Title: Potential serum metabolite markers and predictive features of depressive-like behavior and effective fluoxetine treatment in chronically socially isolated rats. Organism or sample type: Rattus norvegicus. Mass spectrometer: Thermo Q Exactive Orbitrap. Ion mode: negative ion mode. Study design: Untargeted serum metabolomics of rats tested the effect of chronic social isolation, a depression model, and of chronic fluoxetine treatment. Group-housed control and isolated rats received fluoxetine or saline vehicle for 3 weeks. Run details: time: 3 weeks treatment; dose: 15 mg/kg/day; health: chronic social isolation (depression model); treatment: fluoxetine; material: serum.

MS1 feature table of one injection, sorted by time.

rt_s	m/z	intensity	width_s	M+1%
462	275.7596	5.4e4	16	-
462	347.7164	4.9e4	13	-
462	228.9718	4.3e4	16	-
462	435.2519	4.2e4	30	-
462	272.9978	4.1e4	13	-
462	224.8495	3.5e4	13	-
462	308.6761	2.9e4	16	-
462	319.7807	2.8e4	13	-
462	343.7210	2.8e4	16	-
462	226.8475	2.7e4	13	-
462	358.0506	2.5e4	16	-
462	396.0361	2.4e4	13	-
462	89.0073	1.9e4	60	-
462	204.0518	1.8e4	36	-
465	371.7747	5.1e5	10	-
465	375.7707	5.1e5	10	-
465	389.6685	4.9e5	10	-
465	391.6662	4.7e5	10	-
465	126.9235	4.1e5	16	-
465	278.8179	4.1e5	10	-
465	124.9255	3.9e5	13	-
465	272.8241	3.3e5	10	-
465	220.7671	3.2e5	20	-
465	449.0087	2.8e5	10	-
465	261.0072	2.5e5	10	-
465	393.6640	1.7e5	10	-
465	369.0825	1.7e5	13	-
465	226.7613	1.3e5	20	-
465	178.8449	8.8e4	20	-
465	345.7187	7.6e4	16	-
465	180.8428	7.6e4	20	-
465	215.0025	6.2e4	10	-
465	303.6810	5.7e4	16	-
465	301.6826	4.3e4	13	-
465	215.7701	4.1e4	13	-
465	260.7673	4.0e4	13	-
465	369.6133	3.9e4	13	-
465	305.6791	3.8e4	13	-
465	146.9073	3.6e4	13	-
465	578.2457	2.8e4	20	-
465	362.1025	2.6e4	13	-
465	198.9617	2.1e4	13	-
465	246.7457	2.0e4	13	-
465	173.0099	1.7e4	26	-
469	92.0351	3.6e5	122	-
469	492.3456	3.2e5	10	-
469	447.0594	1.2e5	16	-
469	257.0778	6.3e4	13	-
469	231.0624	4.6e4	13	-
469	238.0393	2.3e4	20	-
472	145.0153	5.2e5	17	-
472	103.0411	4.7e5	139	-
472	287.0077	4.4e5	13	-
472	170.9978	3.8e5	10	-
472	207.0514	3.8e5	50	-
472	365.1352	1.6e5	13	-
472	341.0876	1.4e5	13	-
472	89.0028	1.2e5	86	-
472	207.9946	9.1e4	16	-
472	89.0345	5.0e4	13	-
472	138.0318	4.6e4	20	-
472	194.9973	2.2e4	20	-
472	82.0303	1.6e4	27	-
475	112.9870	4.7e5	53	-
475	152.0033	3.7e5	17	-
475	262.1294	3.5e5	10	-
475	133.0154	3.4e5	24	-
475	75.0089	2.4e5	27	-
475	188.0936	2.3e5	10	-
475	144.1041	2.1e5	10	-
475	176.8181	1.7e5	17	-
475	73.0296	1.7e5	17	-
475	528.3094	1.5e5	13	-
475	71.0139	1.4e5	17	-
475	193.0359	6.6e4	16	-
475	160.8978	5.3e4	26	-
475	157.8729	4.9e4	20	-
475	536.3712	4.2e4	13	-
479	129.0570	3.6e5	53	-
479	526.2938	2.2e5	10	31
479	106.9820	1.4e5	13	-
479	504.3092	1.4e5	13	-
479	255.0804	1.3e5	10	-
479	494.3251	7.9e4	13	-
479	125.9921	7.3e4	13	-
479	508.3407	6.1e4	20	-
479	387.2863	5.6e4	17	-
479	162.8950	4.7e4	20	-
479	305.0546	4.6e4	13	-
479	94.9816	4.6e4	13	-
479	79.9576	4.6e4	13	-
479	204.1246	4.0e4	10	-
479	103.0047	1.9e4	23	-
479	338.0886	1.8e4	20	-
479	229.9372	1.8e4	17	-
479	77.0157	1.4e4	37	-
479	311.1685	1.1e4	20	-
482	132.8690	3.9e5	17	-
482	119.0362	3.9e5	34	-
482	310.1142	1.6e5	10	-
